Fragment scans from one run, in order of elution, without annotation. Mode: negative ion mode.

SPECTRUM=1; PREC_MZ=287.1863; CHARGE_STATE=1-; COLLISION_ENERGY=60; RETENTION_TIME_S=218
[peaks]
57.033,14
59.012,13
79.956,100
80.964,84
95.048,16
107.049,20
END

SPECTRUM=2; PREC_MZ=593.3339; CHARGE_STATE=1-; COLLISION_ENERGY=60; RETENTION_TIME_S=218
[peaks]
58.900,10
59.012,100
61.987,11
94.065,42
106.065,10
120.081,55
122.096,11
124.076,48
134.096,20
176.889,10
457.987,12
534.386,10
END

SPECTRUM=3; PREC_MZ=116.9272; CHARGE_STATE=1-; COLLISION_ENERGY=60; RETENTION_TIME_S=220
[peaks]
99.924,100
100.924,10
116.927,14
END

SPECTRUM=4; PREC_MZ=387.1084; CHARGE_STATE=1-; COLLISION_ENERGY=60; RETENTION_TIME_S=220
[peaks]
79.956,17
80.964,13
108.020,29
109.028,100
130.041,10
131.049,19
146.036,10
147.044,26
159.044,31
161.060,10
211.039,12
225.056,17
237.055,31
253.050,17
END

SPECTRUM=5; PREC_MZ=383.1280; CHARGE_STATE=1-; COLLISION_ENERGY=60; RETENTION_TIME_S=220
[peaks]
58.026,3
61.987,4
79.956,51
80.049,4
80.964,100
95.037,3
96.080,3
109.052,19
111.031,3
118.065,3
118.150,3
124.075,5
134.096,5
362.710,3
END

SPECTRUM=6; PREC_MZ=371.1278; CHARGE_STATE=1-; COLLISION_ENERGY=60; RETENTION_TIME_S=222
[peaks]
59.012,13
79.956,100
80.964,26
96.959,3
98.922,2
158.055,3
203.989,2
210.829,3
371.125,3
END

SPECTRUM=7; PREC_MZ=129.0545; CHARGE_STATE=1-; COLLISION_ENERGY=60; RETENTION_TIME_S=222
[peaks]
53.000,38
59.012,44
64.278,50
67.371,46
81.845,46
92.340,63
92.345,100
117.588,49
END

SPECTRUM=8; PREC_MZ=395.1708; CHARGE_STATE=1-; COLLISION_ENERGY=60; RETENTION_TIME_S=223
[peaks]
61.987,44
64.078,18
79.956,100
80.964,84
91.101,19
96.959,69
108.121,17
109.121,17
160.990,20
235.067,26
END

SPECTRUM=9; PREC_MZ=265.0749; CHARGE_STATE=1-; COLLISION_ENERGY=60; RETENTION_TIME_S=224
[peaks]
79.956,11
80.964,100
96.959,7
END

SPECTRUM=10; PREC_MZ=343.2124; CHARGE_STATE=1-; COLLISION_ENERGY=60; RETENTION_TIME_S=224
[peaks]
57.033,20
72.080,11
79.956,100
80.964,94
132.089,14
215.030,13
242.830,15
305.013,15
END

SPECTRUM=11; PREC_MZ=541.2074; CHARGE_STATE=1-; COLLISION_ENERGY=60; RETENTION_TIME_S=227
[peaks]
61.987,50
79.956,21
80.964,19
93.033,19
96.959,31
119.049,10
121.028,8
137.023,9
145.028,11
147.044,86
174.031,29
175.039,100
176.047,27
177.055,8
END

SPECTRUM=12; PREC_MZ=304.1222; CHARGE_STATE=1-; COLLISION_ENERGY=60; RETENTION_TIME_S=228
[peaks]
53.034,7
57.970,7
62.061,7
70.088,7
73.010,44
79.956,100
80.964,86
82.921,7
96.959,53
98.907,8
203.792,8
230.862,9
END

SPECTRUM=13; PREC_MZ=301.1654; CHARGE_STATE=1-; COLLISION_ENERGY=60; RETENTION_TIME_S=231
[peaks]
56.081,13
71.049,17
79.956,99
80.964,100
87.900,13
95.049,33
96.959,16
97.042,15
97.064,57
174.889,14
246.284,15
END

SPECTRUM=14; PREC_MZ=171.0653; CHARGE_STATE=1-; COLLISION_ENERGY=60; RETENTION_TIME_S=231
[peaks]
61.987,100
63.912,53
85.972,62
91.037,71
166.198,63
END

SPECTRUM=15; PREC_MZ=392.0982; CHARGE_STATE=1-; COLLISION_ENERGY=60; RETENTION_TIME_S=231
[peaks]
59.012,21
61.987,100
79.956,15
80.964,25
108.021,3
121.028,3
122.036,2
123.007,8
123.044,20
134.035,3
135.044,3
150.031,33
151.038,4
165.054,10
END

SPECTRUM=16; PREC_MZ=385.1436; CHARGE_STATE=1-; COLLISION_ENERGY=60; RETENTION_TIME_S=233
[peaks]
52.974,3
61.987,5
79.956,39
80.964,100
96.959,9
128.060,4
134.096,7
162.797,4
195.046,6
213.886,4
224.048,17
347.698,4
END

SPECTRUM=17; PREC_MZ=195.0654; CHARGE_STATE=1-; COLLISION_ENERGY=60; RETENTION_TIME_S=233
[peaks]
57.033,5
61.987,7
65.038,22
80.025,3
93.033,100
94.036,3
95.049,5
103.919,45
107.049,17
133.065,22
135.044,57
135.080,15
137.902,3
151.075,4
END

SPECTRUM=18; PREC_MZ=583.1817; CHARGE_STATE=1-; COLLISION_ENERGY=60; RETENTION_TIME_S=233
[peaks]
59.012,16
61.987,66
79.956,100
80.964,52
96.959,94
107.048,14
135.044,19
173.060,15
298.261,15
302.216,15
392.416,15
461.002,14
497.497,17
521.001,17
END

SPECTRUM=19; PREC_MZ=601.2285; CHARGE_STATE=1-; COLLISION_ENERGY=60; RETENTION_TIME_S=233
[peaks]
59.012,38
61.987,31
67.017,19
79.956,25
80.964,34
96.959,6
108.020,18
109.028,30
119.049,7
121.028,42
135.044,37
137.023,100
163.039,7
165.018,58
END

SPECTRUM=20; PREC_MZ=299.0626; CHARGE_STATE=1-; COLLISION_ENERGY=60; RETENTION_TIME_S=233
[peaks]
50.047,3
57.927,3
73.010,21
79.956,28
80.964,100
93.033,5
164.131,3
183.079,3
183.099,4
251.000,3
END

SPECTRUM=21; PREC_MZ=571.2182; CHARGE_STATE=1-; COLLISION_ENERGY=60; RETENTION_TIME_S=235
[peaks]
59.012,10
61.987,85
78.957,16
79.956,55
80.964,16
96.959,100
121.028,15
123.008,14
134.036,14
135.044,12
137.023,40
152.054,11
237.056,11
430.787,12
END

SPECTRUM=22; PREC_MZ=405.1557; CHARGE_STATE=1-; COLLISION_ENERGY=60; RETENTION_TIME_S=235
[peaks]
59.012,94
61.987,45
62.999,9
70.926,9
79.956,100
80.964,97
96.959,42
108.020,48
119.049,12
121.028,44
124.856,10
132.879,9
135.044,73
END

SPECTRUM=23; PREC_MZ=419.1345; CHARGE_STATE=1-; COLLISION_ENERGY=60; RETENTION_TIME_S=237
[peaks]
59.012,26
61.987,44
79.956,85
80.964,71
93.033,22
96.959,81
108.020,53
109.028,47
121.028,100
123.007,20
123.044,21
149.023,60
150.031,18
162.031,61
END

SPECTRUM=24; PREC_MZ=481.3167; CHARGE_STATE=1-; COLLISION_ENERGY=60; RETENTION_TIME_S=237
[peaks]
51.027,4
52.998,5
61.987,100
78.957,7
79.956,32
80.964,21
91.927,5
96.959,21
115.911,5
139.099,6
239.113,6
279.219,5
END

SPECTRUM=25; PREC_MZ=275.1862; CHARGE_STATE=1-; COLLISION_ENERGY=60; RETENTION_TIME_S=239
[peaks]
60.048,44
71.049,63
79.956,100
80.964,59
181.161,46
231.053,51
END

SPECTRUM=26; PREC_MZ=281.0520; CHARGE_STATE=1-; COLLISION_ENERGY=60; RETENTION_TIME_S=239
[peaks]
79.956,6
80.964,100
96.959,9
END

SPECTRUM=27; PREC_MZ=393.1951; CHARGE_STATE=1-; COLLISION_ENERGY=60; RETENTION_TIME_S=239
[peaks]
61.987,4
79.956,100
80.964,7
END

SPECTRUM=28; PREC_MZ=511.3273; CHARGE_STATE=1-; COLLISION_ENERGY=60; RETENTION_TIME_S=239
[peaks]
61.987,76
77.057,11
79.956,100
80.964,42
96.959,36
126.035,10
167.950,12
END

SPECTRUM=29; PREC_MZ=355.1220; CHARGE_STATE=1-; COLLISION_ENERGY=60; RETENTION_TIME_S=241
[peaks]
79.956,100
80.964,5
END

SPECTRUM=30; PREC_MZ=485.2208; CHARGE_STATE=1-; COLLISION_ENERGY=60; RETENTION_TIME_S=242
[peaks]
61.987,19
79.956,100
80.964,23
96.958,14
432.964,2
END

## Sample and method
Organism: Rattus norvegicus
Mass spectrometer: Thermo Q Exactive Orbitrap
This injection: time: 2 weeks; material: feces; health: CCl4-induced liver fibrosis; dose: 0.315 g/kg body weight; treatment: Rhododendron molle extract; chromatography: Reversed phase; ACQUITY UPLC HSS T3 (100 x 2.1mm, 1.8um)
Dataset: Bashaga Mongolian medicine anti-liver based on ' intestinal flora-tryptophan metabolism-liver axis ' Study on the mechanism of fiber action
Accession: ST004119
